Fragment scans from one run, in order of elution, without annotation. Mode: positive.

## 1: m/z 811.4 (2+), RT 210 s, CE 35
666.1:32 679.7:51 680.4:66 722.6:25 736.2:78 736.9:100 788.1:25 1164.4:34 1165.5:19 1221.5:16

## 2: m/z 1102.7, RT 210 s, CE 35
485.3:8 486.2:16 608.2:10 647.3:22 648.4:25 665.2:78 666.2:100 892.4:9 1044.2:25 1084.5:27

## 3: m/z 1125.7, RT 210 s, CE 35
950.6:3 995.7:3 996.6:8 1039.5:7 1066.7:19 1067.5:100 1068.5:5 1097.6:3 1106.8:3 1107.6:27

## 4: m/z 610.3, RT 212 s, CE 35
195.1:16 236.2:7 365.2:11 368.2:10 397.2:82 398.2:16 436.1:12 448.2:100 449.2:23 577.2:18

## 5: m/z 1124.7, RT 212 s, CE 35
864.5:3 994.7:4 995.6:8 1038.6:6 1065.6:32 1066.6:100 1067.6:8 1096.6:4 1105.5:6 1106.5:27

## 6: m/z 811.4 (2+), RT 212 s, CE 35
666.5:19 680.0:71 681.0:12 723.0:12 736.6:100 737.5:18 788.1:16 1164.5:19 1165.5:18 1221.4:11

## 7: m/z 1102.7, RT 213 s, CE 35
485.3:13 486.3:17 608.4:9 647.2:17 648.4:26 665.3:70 666.3:100 893.1:8 1044.4:31 1084.6:30

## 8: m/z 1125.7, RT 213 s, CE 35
995.5:6 996.5:10 1039.7:6 1065.6:3 1066.7:58 1067.6:100 1068.6:8 1097.5:5 1106.6:11 1107.6:34

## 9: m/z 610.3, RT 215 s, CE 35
195.1:15 236.2:7 365.2:12 368.2:10 397.2:77 398.2:18 436.1:14 448.2:100 449.2:25 577.2:17

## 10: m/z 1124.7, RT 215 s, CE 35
864.5:4 994.4:5 995.5:9 1038.5:7 1065.7:58 1066.5:100 1067.5:10 1096.6:3 1105.6:9 1106.6:28

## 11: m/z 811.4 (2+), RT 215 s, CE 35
666.1:21 680.1:68 681.0:12 723.0:15 736.6:100 737.4:20 788.5:10 1065.4:10 1164.5:18 1165.4:17

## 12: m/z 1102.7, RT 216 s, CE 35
339.1:9 485.3:11 504.2:8 608.2:10 647.2:19 648.3:20 665.3:64 666.3:100 1044.3:33 1084.6:37

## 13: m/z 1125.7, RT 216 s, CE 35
995.4:3 996.5:9 1039.6:6 1065.6:3 1066.6:19 1067.6:100 1068.6:8 1097.5:5 1107.5:34 1108.7:3

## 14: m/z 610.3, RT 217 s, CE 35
195.1:18 365.2:12 368.2:10 397.2:75 398.2:25 436.1:11 448.1:100 449.1:27 577.2:19 578.2:9

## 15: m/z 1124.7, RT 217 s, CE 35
864.5:3 994.5:4 995.5:9 1038.6:7 1065.7:45 1066.6:100 1067.5:7 1096.6:3 1105.8:9 1106.6:30

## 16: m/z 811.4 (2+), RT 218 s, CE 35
666.1:31 680.0:93 681.0:27 722.6:24 736.2:68 736.9:100 788.1:18 1065.3:14 1164.5:27 1165.5:22

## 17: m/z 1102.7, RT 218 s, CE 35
485.3:17 486.3:20 607.2:11 608.2:15 647.3:23 648.3:27 665.2:59 666.3:100 1044.4:18 1084.5:36

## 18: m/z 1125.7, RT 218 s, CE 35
995.8:4 996.5:6 1039.6:7 1065.6:4 1066.7:29 1067.6:100 1068.7:7 1097.6:3 1107.0:9 1107.7:22

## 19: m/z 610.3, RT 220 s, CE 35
195.1:16 236.2:7 365.3:12 368.2:10 397.3:82 398.3:17 436.1:13 448.2:100 449.2:23 577.2:19

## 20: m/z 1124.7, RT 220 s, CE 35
994.5:5 995.6:9 1037.6:3 1038.6:7 1065.6:44 1066.5:100 1067.5:8 1096.5:3 1105.5:9 1106.5:28

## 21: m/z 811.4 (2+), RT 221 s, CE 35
666.2:22 680.1:75 680.9:20 722.7:17 736.9:100 788.3:10 1066.4:9 1164.4:10 1165.5:25 1222.5:11

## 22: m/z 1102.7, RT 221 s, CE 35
485.2:15 486.3:22 647.4:23 648.3:27 665.3:90 666.2:100 892.4:13 971.3:12 1043.9:14 1084.5:36

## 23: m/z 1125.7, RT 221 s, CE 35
995.4:6 996.5:9 1039.6:8 1065.8:7 1066.7:63 1067.6:100 1068.7:9 1097.6:4 1106.8:9 1107.6:32

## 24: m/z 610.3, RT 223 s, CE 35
195.1:16 236.1:8 365.2:12 368.1:9 397.2:79 398.2:24 436.1:14 448.1:100 449.1:29 577.2:21

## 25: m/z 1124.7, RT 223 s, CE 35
864.4:3 994.6:4 995.6:7 1038.6:7 1065.5:50 1066.5:100 1067.6:6 1096.6:3 1105.6:12 1106.6:26

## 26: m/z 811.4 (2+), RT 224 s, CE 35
666.2:27 679.7:25 680.5:62 722.7:18 736.7:100 737.4:39 788.7:15 793.5:11 1164.4:14 1165.5:20

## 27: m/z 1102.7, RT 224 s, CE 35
485.2:16 486.2:23 608.3:10 647.4:16 648.3:23 665.3:85 666.2:100 892.5:10 1044.3:25 1084.6:33

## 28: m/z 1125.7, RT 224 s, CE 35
865.5:3 950.5:3 996.5:9 1039.5:6 1065.8:5 1066.7:24 1067.6:100 1068.5:7 1097.5:3 1107.6:30

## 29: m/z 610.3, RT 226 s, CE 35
195.1:15 365.2:10 368.1:12 397.2:73 398.2:22 436.1:10 448.2:100 449.2:29 577.2:17 578.3:7

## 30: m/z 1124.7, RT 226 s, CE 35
863.3:4 994.5:7 995.6:9 1037.6:5 1038.6:6 1065.5:71 1066.6:100 1067.6:5 1105.5:14 1106.5:25

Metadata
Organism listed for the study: Spinacia oleracea
Acquired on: LTQ-FT (Thermo Fisher Scientific)
Run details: treatment: no film; tissue: leaf; cultivar: Nihon; organism: Spinacia oleracea
